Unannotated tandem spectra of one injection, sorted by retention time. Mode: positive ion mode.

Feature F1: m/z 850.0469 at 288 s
(129.0999, 331)|(131.0879, 386)|(140.0685, 450)|(154.9931, 478)|(167.0810, 312)|(175.9856, 432)|(241.9519, 322)|(245.9416, 432)|(258.8038, 349)|(335.1768, 450)|(373.1327, 349)|(411.9677, 331)|(512.8096, 450)|(523.9533, 515)|(563.9704, 487)|(568.0977, 359)|(600.5757, 312)|(628.3488, 331)|(656.7697, 515)|(675.9861, 588)|(686.6204, 322)|(694.0135, 377)|(704.7811, 423)|(808.0006, 10000)|(808.9948, 2086)|(810.0027, 469)|(810.0286, 450)|(850.0458, 2637)

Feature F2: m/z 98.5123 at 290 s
(87.0042, 10000)|(88.0234, 1693)|(96.0090, 3503)

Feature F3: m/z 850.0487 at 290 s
(142.9571, 473)|(171.0658, 716)|(181.0838, 527)|(209.9662, 554)|(228.9164, 554)|(243.1381, 446)|(246.9767, 460)|(266.9315, 500)|(299.9323, 1135)|(306.9408, 500)|(340.9480, 784)|(351.0730, 703)|(370.3617, 486)|(455.4481, 716)|(470.8726, 500)|(472.9522, 500)|(563.9626, 825)|(589.0271, 689)|(603.9539, 446)|(610.6466, 500)|(665.9192, 446)|(675.9797, 851)|(678.1476, 460)|(714.4843, 594)|(745.4483, 514)|(808.0024, 10000)|(809.0084, 1527)|(850.0486, 1122)

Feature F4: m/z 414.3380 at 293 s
(80.9498, 818)|(121.1018, 1121)|(157.0211, 697)|(165.0089, 1091)|(194.0769, 1061)|(212.9270, 909)|(220.9707, 1484)|(247.1314, 364)|(267.1578, 818)|(294.9004, 1000)|(318.0580, 424)|(331.2173, 879)|(362.9087, 637)|(371.0578, 1061)|(373.3850, 1000)|(380.1761, 1000)|(381.2467, 757)|(390.8939, 818)|(394.3382, 848)|(395.9361, 1091)|(396.8238, 637)|(403.0075, 1243)|(412.1270, 697)|(414.3372, 10000)

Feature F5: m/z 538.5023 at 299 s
(171.8595, 1203)|(188.9503, 1306)|(200.9614, 1203)|(212.9203, 1409)|(229.0801, 1203)|(239.0910, 1375)|(247.0891, 1272)|(277.9291, 1031)|(288.0430, 1065)|(335.8878, 1237)|(342.9085, 1237)|(353.7244, 1306)|(366.8914, 1168)|(391.2295, 1031)|(413.8767, 1272)|(425.2395, 1203)|(433.9423, 1272)|(441.9644, 1547)|(462.8824, 1272)|(475.9149, 1031)|(479.2007, 1134)|(480.9559, 1478)|(490.0272, 1237)|(498.4948, 3438)|(507.4953, 10000)|(508.4968, 2028)|(519.0155, 2920)|(519.4875, 2028)

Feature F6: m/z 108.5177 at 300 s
(76.9997, 1698)|(77.9991, 4858)|(82.9969, 2642)|(86.9458, 707)|(87.0052, 10000)|(96.0082, 4104)|(96.0345, 2123)|(98.0126, 1556)|(99.0031, 1604)|(104.9958, 1746)

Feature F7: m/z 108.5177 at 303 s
(78.0004, 2284)|(81.0686, 1339)|(86.0062, 2559)|(87.0030, 8467)|(88.0218, 1812)|(95.0112, 3308)|(96.0078, 10000)|(104.0151, 748)|(105.0159, 3503)|(106.0165, 2008)

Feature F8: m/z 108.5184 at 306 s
(77.9984, 3718)|(85.0227, 1709)|(86.0045, 1909)|(87.0034, 10000)|(87.0248, 1658)|(90.9027, 1156)|(94.8891, 553)|(96.0096, 9951)|(98.0128, 2261)|(100.9684, 804)

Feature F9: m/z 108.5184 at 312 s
(87.0052, 10000)|(90.8980, 1467)|(90.9371, 551)|(96.0093, 7109)

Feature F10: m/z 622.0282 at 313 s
(127.9871, 232)|(152.9800, 273)|(167.9345, 253)|(184.9691, 377)|(206.9658, 263)|(214.9970, 237)|(245.9331, 392)|(246.9213, 330)|(247.9316, 263)|(267.9355, 382)|(269.9973, 258)|(287.9489, 330)|(288.9355, 253)|(311.9399, 340)|(327.1616, 268)|(331.9550, 335)|(332.9545, 258)|(353.9448, 284)|(373.9577, 351)|(393.9710, 676)|(415.9785, 315)|(455.9940, 464)|(477.9882, 418)|(497.0334, 217)|(540.0081, 1073)|(541.0157, 211)|(558.0354, 268)|(622.0280, 10000)

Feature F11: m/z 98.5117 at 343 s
(87.0044, 10000)|(87.9997, 2084)|(88.0255, 2051)|(96.0095, 4102)|(97.0102, 1635)

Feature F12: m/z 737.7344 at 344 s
(86.0949, 3096)|(102.0549, 1548)|(116.0758, 2092)|(121.0838, 1799)|(129.1011, 10000)|(136.9204, 1674)|(198.1320, 1674)|(200.9099, 2051)|(213.0826, 1548)|(213.1178, 2051)|(215.1431, 1589)|(226.1164, 2175)|(228.1338, 1632)|(244.1311, 2092)|(249.1207, 1674)|(302.1382, 1674)|(335.2852, 1589)|(380.7094, 1715)|(407.7246, 1674)|(455.3683, 2008)|(501.0264, 1674)|(560.9416, 1589)|(570.3826, 1589)|(624.8862, 1632)|(703.6371, 2301)|(726.6237, 2260)|(732.7199, 2260)|(737.7338, 6987)

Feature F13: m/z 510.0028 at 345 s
(147.1133, 1005)|(166.0663, 895)|(166.9526, 677)|(167.0854, 10000)|(168.0881, 939)|(173.0199, 873)|(175.9051, 611)|(184.0719, 3450)|(185.0771, 851)|(216.0519, 677)|(241.8566, 611)|(243.1001, 742)|(265.0821, 1725)|(267.1686, 590)|(332.9367, 1332)|(358.9807, 611)|(370.0032, 786)|(379.9218, 829)|(396.9679, 764)|(403.1105, 1398)|(435.0978, 1048)|(445.8467, 633)|(451.0443, 829)|(452.9507, 829)|(469.0878, 808)|(471.1716, 699)|(486.1226, 611)|(494.3448, 851)

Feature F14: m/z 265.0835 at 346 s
(112.9899, 393)|(133.0849, 382)|(140.9140, 295)|(152.0625, 1201)|(165.0709, 2238)|(166.0738, 316)|(166.9531, 404)|(167.0851, 10000)|(167.1802, 382)|(168.0877, 590)|(183.9652, 360)|(200.9509, 415)|(219.1043, 316)|(223.0151, 491)|(247.2779, 360)|(250.8087, 437)|(254.9565, 360)|(258.9275, 316)|(261.0416, 371)|(263.1573, 469)

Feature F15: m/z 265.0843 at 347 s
(121.0676, 654)|(128.9868, 345)|(134.9384, 218)|(148.8991, 618)|(152.0635, 1182)|(153.0682, 255)|(165.0690, 782)|(166.0744, 1127)|(167.0518, 654)|(167.0860, 10000)|(168.0904, 3799)|(169.0953, 454)|(171.0650, 836)|(181.9954, 745)|(202.0824, 527)|(203.0983, 745)|(207.0457, 309)|(208.0645, 800)|(210.1171, 382)|(210.9062, 255)|(237.0936, 909)|(246.0246, 509)|(246.9729, 891)|(253.9253, 800)|(260.1511, 1000)

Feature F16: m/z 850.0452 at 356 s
(86.0940, 446)|(87.0560, 434)|(102.0540, 469)|(120.0819, 751)|(141.1042, 728)|(148.0413, 563)|(175.9857, 634)|(225.9300, 728)|(233.9088, 540)|(240.0473, 575)|(248.9219, 775)|(268.1638, 458)|(293.0041, 434)|(297.1441, 446)|(333.0354, 669)|(358.9398, 693)|(388.9763, 446)|(411.9343, 528)|(528.0398, 575)|(534.2976, 622)|(675.9765, 1010)|(705.0037, 540)|(740.1471, 469)|(750.5914, 446)|(807.2194, 587)|(807.9981, 10000)|(809.0137, 2230)|(850.0546, 622)

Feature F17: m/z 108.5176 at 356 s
(77.9986, 2483)|(79.0004, 2080)|(87.0047, 10000)|(88.0041, 2617)|(90.9024, 3020)|(96.0099, 5908)|(96.9979, 2751)|(97.0299, 2686)

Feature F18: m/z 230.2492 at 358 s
(92.9488, 1342)|(98.9869, 632)|(102.9511, 974)|(111.0785, 1000)|(131.9931, 316)|(133.9706, 1158)|(143.9786, 684)|(143.9940, 974)|(166.0214, 842)|(172.9446, 500)|(172.9723, 947)|(185.1841, 1500)|(190.0939, 869)|(190.9681, 710)|(212.2430, 1448)|(219.0522, 658)|(230.2513, 10000)

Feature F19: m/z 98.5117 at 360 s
(77.0005, 1028)|(87.0038, 10000)|(88.0049, 1000)|(88.0219, 1222)|(96.0107, 6362)|(97.0098, 2250)

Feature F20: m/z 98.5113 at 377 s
(77.9986, 2328)|(78.9972, 393)|(87.0033, 10000)|(88.0056, 2295)|(89.0019, 2688)|(96.0096, 9507)|(97.0075, 2656)

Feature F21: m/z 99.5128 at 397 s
(77.0137, 1561)|(78.0000, 1603)|(79.0137, 3333)|(85.0238, 1688)|(87.0036, 6538)|(88.0047, 6411)|(88.9990, 1814)|(96.0120, 6836)|(97.0100, 10000)|(98.0079, 3628)

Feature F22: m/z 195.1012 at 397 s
(80.9465, 1333)|(95.0489, 1394)|(103.9543, 1182)|(107.0461, 1606)|(121.0271, 1061)|(122.0311, 1212)|(135.0462, 4243)|(137.0939, 1152)|(138.0715, 879)|(149.0620, 788)|(152.9977, 485)|(155.9530, 909)|(167.0717, 6333)|(191.0587, 848)|(195.0986, 10000)

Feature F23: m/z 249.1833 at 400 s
(80.9464, 8828)|(95.0855, 6667)|(97.0866, 7258)|(131.0715, 6667)|(132.0885, 4118)|(144.9796, 5688)|(161.0599, 8828)|(182.8348, 4511)|(203.1022, 10000)|(208.9550, 5882)|(224.0455, 4511)|(231.0170, 4511)

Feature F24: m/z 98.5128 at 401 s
(76.0147, 1733)|(77.9989, 2744)|(78.9920, 1986)|(86.0190, 1769)|(87.0028, 10000)|(88.0046, 1805)|(88.0242, 1444)|(96.0097, 6499)|(97.0099, 2634)

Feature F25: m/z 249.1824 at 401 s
(95.0829, 763)|(110.0695, 1158)|(128.9512, 847)|(140.9156, 876)|(163.0711, 791)|(203.9125, 621)|(204.9509, 1243)|(205.9293, 678)|(212.9617, 1130)|(224.0208, 1440)|(224.9283, 1017)|(225.0423, 763)|(233.8983, 932)|(249.1826, 10000)

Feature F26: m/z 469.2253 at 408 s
(113.0661, 730)|(137.0995, 526)|(139.1287, 492)|(161.1280, 492)|(164.0383, 628)|(166.0633, 475)|(176.9058, 543)|(184.0500, 1256)|(184.0721, 10000)|(185.0762, 1986)|(188.0367, 628)|(217.0646, 781)|(219.0651, 713)|(224.9071, 628)|(255.8436, 713)|(263.1002, 798)|(279.1496, 560)|(281.1088, 475)|(283.7540, 509)|(300.8534, 662)|(301.0808, 492)|(319.0828, 594)|(321.0605, 543)|(354.2373, 747)|(376.8991, 526)|(426.8333, 526)|(451.2227, 1155)|(467.1513, 509)

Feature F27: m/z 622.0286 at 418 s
(165.9485, 332)|(226.9826, 294)|(229.9230, 390)|(232.9240, 339)|(243.9315, 326)|(245.9333, 511)|(267.9422, 307)|(269.9327, 403)|(274.9346, 416)|(288.9300, 352)|(289.9756, 326)|(290.9299, 275)|(331.9523, 1004)|(332.9394, 390)|(333.9567, 396)|(336.9488, 275)|(352.9415, 467)|(391.9721, 345)|(393.9524, 269)|(393.9802, 300)|(395.1308, 275)|(462.8611, 262)|(475.9938, 294)|(502.9100, 262)|(540.0104, 1113)|(558.0148, 588)|(559.4378, 288)|(622.0250, 10000)

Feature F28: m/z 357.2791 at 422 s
(79.0554, 1132)|(85.1016, 699)|(95.0732, 665)|(99.9866, 799)|(107.0857, 1431)|(121.1005, 1531)|(127.0773, 981)|(135.1154, 932)|(163.1476, 1098)|(167.1127, 1198)|(181.1052, 749)|(189.1669, 915)|(195.1404, 1231)|(201.1706, 715)|(215.1794, 665)|(217.1942, 715)|(247.1691, 799)|(277.2096, 715)|(277.9933, 882)|(315.0585, 799)|(317.8384, 665)|(319.1531, 649)|(321.0890, 699)|(321.2297, 665)|(333.0123, 732)|(341.2197, 699)|(341.2615, 1847)|(357.2816, 10000)

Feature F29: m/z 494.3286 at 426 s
(120.9605, 909)|(166.0768, 880)|(168.9220, 880)|(182.9253, 1085)|(184.0738, 10000)|(185.0538, 968)|(185.0763, 1173)|(186.0832, 1056)|(198.9418, 1407)|(212.0941, 968)|(222.8967, 1144)|(227.0218, 821)|(229.0741, 792)|(238.8693, 939)|(246.8490, 1085)|(288.0344, 792)|(340.9744, 1115)|(345.7684, 792)|(347.8893, 1027)|(410.9271, 1290)|(415.8510, 880)|(418.1782, 939)|(426.7913, 1525)|(432.9743, 850)|(451.9220, 1173)|(466.8783, 1407)|(479.8976, 939)|(494.3218, 2551)

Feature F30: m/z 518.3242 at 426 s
(104.1078, 4902)|(113.9917, 1976)|(124.9979, 2095)|(139.0149, 2568)|(184.0760, 9922)|(195.0049, 1660)|(208.9810, 1344)|(242.9445, 1462)|(245.0599, 1265)|(257.0108, 1858)|(264.8087, 1344)|(268.9234, 1542)|(287.1563, 1621)|(294.8795, 1265)|(294.9689, 1660)|(306.0045, 1740)|(315.0227, 1779)|(337.9528, 1265)|(353.1505, 1423)|(364.9840, 1462)|(366.8978, 1344)|(375.4595, 1740)|(410.7998, 1937)|(416.9548, 1383)|(434.8815, 1740)|(459.7848, 1581)|(507.4919, 5059)|(518.3204, 10000)

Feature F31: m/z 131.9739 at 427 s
(79.0001, 2166)|(86.0740, 1613)|(86.0977, 10000)|(88.9999, 2350)|(89.9034, 1521)|(97.0100, 1567)|(97.0627, 1936)|(97.9897, 1981)|(108.9193, 1797)|(118.9631, 553)|(122.0209, 2166)|(125.0210, 507)|(131.9714, 2720)

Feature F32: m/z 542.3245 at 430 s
(80.0221, 665)|(104.1053, 1888)|(124.9982, 987)|(163.0752, 923)|(166.0224, 1116)|(180.0050, 644)|(184.0748, 10000)|(185.0740, 1137)|(187.9440, 729)|(204.8995, 923)|(249.8971, 773)|(253.1826, 644)|(255.2079, 773)|(285.2175, 687)|(300.0710, 987)|(345.1533, 794)|(395.4743, 1094)|(413.9019, 644)|(413.9367, 923)|(418.9688, 644)|(424.3609, 1309)|(498.4958, 2189)|(498.7188, 880)|(507.4995, 5942)|(508.9937, 773)|(524.3188, 773)|(540.3126, 794)|(542.3281, 8047)

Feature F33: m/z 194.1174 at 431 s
(82.0369, 797)|(95.0503, 706)|(115.9777, 775)|(126.0303, 911)|(133.9270, 615)|(134.8801, 1161)|(135.0398, 1823)|(149.1332, 729)|(170.9494, 1093)|(172.9391, 775)|(172.9739, 797)|(175.1356, 524)|(179.9855, 911)|(180.1110, 820)|(194.1157, 10000)

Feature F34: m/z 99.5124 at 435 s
(78.9975, 4153)|(85.0199, 3042)|(87.0047, 6724)|(88.0058, 8247)|(88.0252, 2047)|(89.0003, 2397)|(90.9490, 2632)|(96.0104, 4561)|(97.0098, 10000)|(97.0274, 2515)

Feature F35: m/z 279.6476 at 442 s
(81.0707, 903)|(85.1032, 1075)|(99.0790, 796)|(104.1057, 1936)|(124.9992, 2795)|(130.9987, 796)|(147.0446, 1377)|(151.0123, 839)|(152.9874, 925)|(158.0308, 860)|(162.9499, 1312)|(167.0440, 774)|(167.1403, 796)|(175.0276, 796)|(179.0012, 839)|(184.0712, 3699)|(193.0953, 1140)|(210.9189, 774)|(216.9410, 1118)|(222.1190, 1183)|(240.1011, 10000)|(241.1080, 796)|(248.9048, 1011)|(249.0132, 925)|(252.1347, 968)|(254.9858, 1462)|(256.9535, 903)|(257.9920, 796)

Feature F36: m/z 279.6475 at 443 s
(81.0703, 1097)|(86.0952, 1613)|(104.1079, 2419)|(105.1091, 1226)|(111.0839, 1000)|(118.9199, 2388)|(119.0201, 1194)|(125.0003, 3613)|(130.9998, 1646)|(136.9279, 1387)|(156.8876, 1129)|(162.9471, 1774)|(174.0202, 1677)|(178.0251, 2323)|(184.0720, 7002)|(195.9820, 1000)|(198.9698, 1355)|(207.0358, 1064)|(222.1131, 2710)|(230.9744, 1064)|(233.9429, 1290)|(240.0980, 10000)|(245.1026, 1387)|(277.9021, 1968)

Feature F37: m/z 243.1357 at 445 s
(89.9384, 1803)|(114.9563, 1416)|(123.0604, 1459)|(137.0072, 1631)|(141.9620, 2791)|(143.9414, 901)|(145.9576, 472)|(149.0550, 1159)|(153.9549, 1373)|(155.0160, 1116)|(157.8870, 1416)|(158.9291, 1245)|(159.9676, 3005)|(169.0459, 1416)|(176.9513, 1416)|(177.9557, 2617)|(180.0231, 2017)|(185.0242, 1760)|(185.9830, 1159)|(186.8277, 1416)|(198.9812, 1803)|(201.0216, 1116)|(204.1488, 901)|(220.8644, 729)|(221.0001, 1202)|(231.8693, 1373)|(243.1351, 10000)

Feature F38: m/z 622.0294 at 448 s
(99.0440, 400)|(144.9834, 441)|(175.1102, 564)|(210.9194, 554)|(212.9183, 595)|(248.9750, 441)|(254.9234, 523)|(259.1761, 400)|(261.0328, 533)|(269.9341, 646)|(272.9349, 421)|(287.9404, 615)|(296.0142, 390)|(314.9501, 544)|(331.0010, 441)|(361.2774, 974)|(363.2859, 410)|(409.7863, 441)|(413.9759, 656)|(427.1003, 390)|(435.7156, 410)|(505.5146, 441)|(527.9795, 472)|(540.0073, 1190)|(558.0197, 533)|(586.2841, 410)|(619.2825, 492)|(622.0278, 10000)

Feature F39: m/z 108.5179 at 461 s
(77.9978, 1708)|(81.0694, 941)|(86.0087, 1219)|(86.0171, 1812)|(86.9838, 1219)|(87.0051, 10000)|(89.0034, 1219)|(96.0103, 4460)|(98.0144, 2927)|(106.0175, 1881)

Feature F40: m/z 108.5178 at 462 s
(78.0037, 3333)|(86.0040, 3931)|(87.0040, 9146)|(94.9810, 2820)|(96.0107, 10000)|(104.0136, 4187)|(105.0161, 2991)|(106.0189, 4529)

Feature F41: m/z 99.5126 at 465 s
(77.9994, 1438)|(78.9992, 3611)|(83.9976, 1538)|(86.9537, 1740)|(87.0024, 4817)|(88.0061, 6523)|(88.9849, 1538)|(96.0079, 2676)|(97.0101, 10000)|(97.9902, 703)|(98.0103, 2542)

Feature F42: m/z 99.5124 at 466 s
(78.9986, 1421)|(87.0054, 3621)|(88.0027, 7603)|(90.9453, 836)|(92.0503, 1031)|(96.0102, 1086)|(97.0099, 10000)|(98.0102, 1058)

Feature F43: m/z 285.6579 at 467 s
(82.0732, 2264)|(86.0956, 3271)|(95.0842, 4026)|(112.9936, 2830)|(130.0241, 2201)|(136.9324, 2013)|(154.9380, 3962)|(162.9461, 3333)|(163.0184, 1887)|(164.9408, 2515)|(169.9588, 2013)|(180.9549, 2893)|(182.9131, 2075)|(184.0720, 10000)|(196.9465, 2390)|(217.8695, 2390)|(220.9142, 2515)|(224.1028, 2390)|(226.0106, 4780)|(239.2285, 2327)|(240.0972, 3899)|(243.8805, 2013)|(253.0110, 2766)|(258.0415, 2013)|(261.8936, 2201)|(262.8983, 2957)|(276.7140, 2830)|(277.1531, 9497)

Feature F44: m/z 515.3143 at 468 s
(86.0973, 1493)|(104.1072, 9268)|(105.1098, 557)|(118.9233, 273)|(136.9289, 211)|(146.9827, 1688)|(162.9469, 777)|(165.9449, 191)|(180.9571, 1318)|(198.9693, 391)|(210.9634, 240)|(234.0586, 216)|(240.0990, 208)|(282.8526, 199)|(283.2697, 195)|(295.1880, 334)|(313.2738, 1697)|(314.2757, 456)|(321.1371, 208)|(334.9614, 484)|(449.1994, 382)|(459.2487, 6221)|(460.2531, 1029)|(478.2643, 216)|(478.3326, 1355)|(485.7769, 452)|(486.2690, 362)|(515.3123, 10000)

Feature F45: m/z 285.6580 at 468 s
(104.1048, 10000)|(116.9678, 2520)|(131.0045, 6411)|(136.9332, 2213)|(162.9464, 2137)|(163.0156, 2900)|(173.8807, 2825)|(178.9182, 2213)|(181.0252, 3894)|(184.0728, 4810)|(223.9481, 2367)|(228.9755, 3894)|(231.1267, 3281)|(244.0258, 2825)|(248.8987, 2900)|(252.9112, 2367)|(258.0368, 2290)|(261.8986, 2825)|(261.9196, 2900)|(263.8836, 2290)|(267.2362, 2671)|(268.1461, 2367)|(272.9674, 2443)|(276.7819, 2900)|(276.8399, 3894)|(277.1244, 2825)|(277.1541, 3359)|(284.0293, 2367)

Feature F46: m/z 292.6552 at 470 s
(86.0963, 10000)|(97.9920, 3514)|(112.9902, 8518)|(140.8726, 4056)|(148.0396, 9729)|(162.9419, 4597)|(172.9883, 4056)|(177.0881, 4597)|(178.9410, 5271)|(179.1055, 5406)|(183.9964, 4462)|(184.0783, 3378)|(185.0798, 5677)|(192.9641, 4462)|(198.9706, 5135)|(220.9114, 4191)|(221.0860, 4865)|(227.8637, 5000)|(228.9790, 8111)|(235.1313, 7976)|(239.9451, 4597)|(240.0963, 4462)|(247.9180, 5135)|(254.1161, 4462)|(256.0048, 4462)|(262.8896, 5135)|(266.8752, 4327)|(284.1471, 5677)

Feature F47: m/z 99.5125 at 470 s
(78.9982, 722)|(83.9969, 743)|(85.0234, 1210)|(87.0079, 1189)|(88.0026, 1975)|(94.0276, 1061)|(97.0099, 10000)|(98.0054, 616)

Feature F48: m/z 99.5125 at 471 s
(83.9958, 3252)|(87.0046, 5225)|(88.0060, 4153)|(90.9508, 865)|(92.9482, 1003)|(94.0251, 2249)|(94.0864, 761)|(97.0102, 10000)|(98.0032, 3218)

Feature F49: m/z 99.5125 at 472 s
(79.0180, 989)|(79.9964, 1172)|(87.0039, 1979)|(88.0050, 8281)|(89.0033, 651)|(92.9474, 886)|(96.0141, 312)|(97.0102, 10000)|(97.0579, 703)|(98.0085, 2761)

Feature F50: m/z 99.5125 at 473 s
(78.9955, 229)|(87.0047, 1854)|(88.0025, 4397)|(89.0003, 937)|(96.0079, 937)|(97.0101, 10000)|(98.0067, 1931)

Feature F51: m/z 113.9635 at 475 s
(90.0002, 1461)|(90.9987, 3347)|(95.0223, 807)|(97.0120, 1346)|(97.0334, 1461)|(99.0048, 1692)|(100.0040, 5537)|(102.9221, 1654)|(104.9859, 654)|(106.0147, 1615)|(107.0117, 1423)|(108.0026, 1538)|(108.9586, 961)|(109.0128, 2000)|(111.0161, 2461)|(113.9634, 10000)

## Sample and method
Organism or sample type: Homo sapiens
Instrument: maXis 4G
Preparation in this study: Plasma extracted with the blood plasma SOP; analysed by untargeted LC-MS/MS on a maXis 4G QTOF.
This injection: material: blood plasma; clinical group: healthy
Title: Nobel twin study blood plasma
Keywords: blood, serum, twins, NAFLD, Cirrhosis
